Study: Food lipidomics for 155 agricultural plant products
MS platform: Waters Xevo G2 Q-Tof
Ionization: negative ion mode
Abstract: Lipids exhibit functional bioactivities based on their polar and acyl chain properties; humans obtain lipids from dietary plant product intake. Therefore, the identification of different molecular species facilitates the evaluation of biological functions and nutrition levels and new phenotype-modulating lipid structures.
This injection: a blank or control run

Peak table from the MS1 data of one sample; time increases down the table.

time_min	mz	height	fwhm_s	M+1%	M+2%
9.95	137.008	1.7e2	3	-	-
9.96	671.467	2.6e2	3	-	-
9.96	255.819	2.0e2	2	-	-
9.96	148.050	2.5e2	5	-	-
9.96	216.876	1.9e2	2	-	-
9.97	734.454	1.7e2	2	-	-
9.97	110.032	1.6e2	1	-	-
9.97	123.054	1.5e2	3	-	-
9.98	136.049	3.2e2	2	-	-
9.98	243.894	3.2e2	2	-	-
9.98	134.032	2.3e2	2	-	-
9.98	177.859	1.4e2	1	-	-
9.98	261.893	1.6e2	2	-	-
9.98	199.802	3.1e2	1	-	-
9.99	127.053	2.8e2	1	-	-
9.99	181.937	3.8e2	2	-	-
10.00	144.880	4.2e2	6	-	-
10.00	136.053	3.2e2	2	-	-
10.00	119.945	2.3e2	3	-	-
10.00	124.050	2.1e2	1	-	-
10.00	107.026	2.1e2	2	-	-
10.00	142.882	3.8e2	6	-	-
10.01	130.038	1.8e2	1	-	-
10.02	243.900	2.6e2	5	-	-
10.03	671.462	3.4e2	4	-	-
10.03	107.023	3.2e2	1	-	-
10.03	123.055	1.7e2	2	-	-
10.04	322.721	2.6e2	2	-	-
10.04	107.027	2.4e2	1	-	-
10.04	187.942	2.1e2	6	-	-
10.04	146.878	1.3e2	2	-	-
10.04	106.043	3.1e2	1	-	-
10.04	162.892	2.2e2	4	-	-
10.05	199.803	2.6e2	2	-	-
10.05	125.034	1.8e2	2	-	-
10.05	100.932	1.6e2	3	-	-
10.05	322.715	4.4e2	3	-	-
10.05	138.017	3.6e2	2	-	-
10.05	134.031	2.1e2	3	-	-
10.05	137.011	1.4e2	2	-	-
10.06	669.447	2.4e2	3	-	-
10.06	148.056	3.1e2	1	-	-
10.06	428.631	1.6e2	2	-	-
10.06	124.051	1.8e2	2	-	-
10.06	201.954	1.6e2	2	-	-
10.07	691.424	1.7e2	3	-	-
10.07	199.806	3.1e2	2	-	-
10.08	100.930	1.9e2	1	-	-
10.08	107.022	2.8e2	2	-	-
10.08	134.037	3.6e2	1	-	-
10.08	123.055	2.0e2	1	-	-
10.08	139.003	1.8e2	1	-	-
10.08	181.933	1.5e2	2	-	-
10.08	182.835	1.4e2	4	-	-
10.08	132.059	1.4e2	4	-	-
10.09	300.199	1.4e2	2	-	-
10.10	212.853	1.3e2	2	-	-
10.10	119.947	1.6e2	4	-	-
10.10	320.710	3.6e2	3	-	-
10.12	136.051	2.4e2	2	-	-
10.13	101.931	3.0e2	1	-	-
10.13	670.451	1.3e2	3	-	-
10.13	134.032	2.2e2	2	-	-
10.15	219.840	4.3e2	2	-	-
10.15	120.053	3.1e2	3	-	-
10.15	124.048	2.2e2	5	-	-
10.15	148.050	1.7e2	4	-	-
10.15	221.841	2.4e2	5	-	-
10.15	485.285	1.5e2	1	-	-
10.16	100.934	2.3e2	4	-	-
10.16	693.437	1.9e2	2	-	-
10.16	137.009	2.1e2	3	-	-
10.16	106.040	2.0e2	4	-	-
10.16	257.817	2.0e2	3	-	-
10.17	182.838	2.3e2	2	-	-
10.18	695.451	3.1e2	4	-	-
10.18	127.053	1.6e2	3	-	-
10.19	187.935	2.0e2	2	-	-
10.19	142.882	3.0e2	5	-	-
10.19	162.895	1.3e2	3	-	-
10.20	146.964	4.5e2	1	-	-
10.20	150.068	1.5e2	3	-	-
10.21	320.712	3.1e2	2	-	-
10.21	255.817	2.4e2	4	-	-
10.22	255.822	1.4e2	2	-	-
10.22	492.114	2.7e2	1	-	-
10.22	158.977	1.9e2	1	-	-
10.22	671.439	1.6e2	2	-	-
10.22	219.846	3.7e2	3	-	-
10.23	100.932	2.2e2	1	-	-
10.24	432.625	3.2e2	1	-	-
10.24	199.802	2.9e2	1	-	-
10.24	318.717	1.5e2	2	-	-
10.24	187.939	1.4e2	2	-	-
10.24	231.930	1.4e2	2	-	-
10.24	160.892	1.7e2	3	-	-
10.24	191.855	1.7e2	2	-	-
10.25	243.899	3.7e2	1	-	-
10.25	199.807	2.5e2	1	-	-
10.25	494.102	1.7e2	1	-	-
10.25	158.970	2.0e2	1	-	-
10.26	181.932	2.4e2	1	-	-
10.26	134.035	2.2e2	1	-	-
10.26	124.050	2.2e2	1	-	-
10.26	144.882	4.5e2	5	-	-
10.26	257.819	3.1e2	5	-	-
10.27	106.038	2.1e2	2	-	-
10.27	255.820	2.4e2	2	-	-
10.27	221.842	2.5e2	2	-	-
10.28	137.033	1.5e2	1	-	-
10.28	100.932	2.0e2	1	-	-
10.29	107.027	2.2e2	3	-	-
10.29	670.446	2.3e2	1	-	-
10.29	130.040	1.9e2	2	-	-
10.29	300.201	1.5e2	2	-	-
10.29	123.020	1.5e2	2	-	-
10.30	106.035	1.3e2	1	-	-
10.30	219.842	3.2e2	3	-	-
10.31	243.902	2.5e2	2	-	-
10.31	695.449	2.1e2	2	-	-
10.31	169.873	2.0e2	2	-	-
10.32	669.442	2.6e2	2	-	-
10.32	695.463	2.2e2	1	-	-
10.32	320.713	3.2e2	3	-	-
10.32	191.853	1.3e2	2	-	-
10.33	139.003	2.5e2	4	-	-
10.33	673.467	1.6e2	2	-	-
10.33	167.876	1.3e2	3	-	-
10.33	119.946	1.7e2	3	-	-
10.34	106.041	2.3e2	2	-	-
10.34	219.848	2.1e2	1	-	-
10.34	485.286	3.0e2	2	-	-
10.34	428.630	2.0e2	1	-	-
10.35	100.933	2.5e2	2	-	-
10.35	134.037	2.4e2	2	-	-
10.36	181.939	1.5e2	2	-	-
10.36	136.047	4.0e2	1	-	-
10.37	144.884	2.2e2	2	-	-
10.37	492.110	2.0e2	2	-	-
10.37	121.040	2.3e2	2	-	-
10.38	127.050	1.5e2	2	-	-
10.39	195.811	4.0e2	3	-	-
10.39	144.878	2.7e2	1	-	-
10.39	221.844	2.5e2	3	-	-
10.39	160.838	2.3e2	1	-	-
10.39	324.716	1.7e2	2	-	-
10.39	123.056	1.6e2	2	-	-
10.40	119.947	2.2e2	1	-	-
10.40	695.464	3.1e2	3	-	-
10.40	106.037	2.1e2	1	-	-
10.40	146.879	1.7e2	1	-	-
10.41	216.879	1.5e2	2	-	-
10.42	132.055	1.5e2	2	-	-
10.42	148.054	2.8e2	1	-	-
10.43	100.932	3.4e2	2	-	-
10.43	320.715	3.0e2	1	-	-
10.44	199.808	3.4e2	2	-	-
10.44	124.053	2.3e2	2	-	-
10.44	162.840	2.1e2	4	-	-
10.44	245.894	1.7e2	3	-	-
10.44	107.025	2.2e2	1	-	-
10.44	187.943	1.7e2	1	-	-
10.44	119.947	1.5e2	2	-	-
10.44	134.035	2.3e2	2	-	-
10.44	693.439	1.5e2	1	-	-
10.44	110.043	1.5e2	2	-	-
10.45	144.880	4.1e2	3	-	-
10.46	219.845	4.5e2	5	-	-
10.46	136.051	1.8e2	3	-	-
10.46	696.462	1.4e2	3	-	-
10.47	257.824	2.0e2	1	-	-
10.47	139.005	1.3e2	3	-	-
10.47	322.713	3.6e2	1	-	-
10.47	695.450	1.6e2	4	-	-
10.48	142.882	3.3e2	3	-	-
10.48	320.719	3.8e2	5	-	-
10.48	120.056	1.7e2	3	-	-
10.49	158.971	2.2e2	4	-	-
10.49	187.937	1.6e2	2	-	-
10.49	695.465	1.9e2	2	-	-
10.49	138.016	1.8e2	1	-	-
10.50	123.057	2.2e2	1	-	-
10.50	130.037	1.4e2	3	-	-
10.51	255.820	2.0e2	2	-	-
10.51	430.624	1.7e2	4	-	-
10.51	107.023	1.5e2	3	-	-
10.52	671.445	2.0e2	3	-	-
10.52	199.807	1.9e2	2	-	-
10.52	138.018	1.5e2	1	-	-
10.52	144.883	4.4e2	2	-	-
10.53	106.039	2.4e2	2	-	-
10.54	324.708	3.2e2	2	-	-
10.54	318.718	1.6e2	4	-	-
10.54	137.004	1.5e2	3	-	-
10.54	160.892	1.6e2	5	-	-
10.55	221.843	3.1e2	2	-	-
10.55	137.028	2.7e2	3	-	-
10.55	181.938	1.4e2	2	-	-
10.55	157.931	1.4e2	3	-	-
10.55	187.941	3.6e2	2	-	-
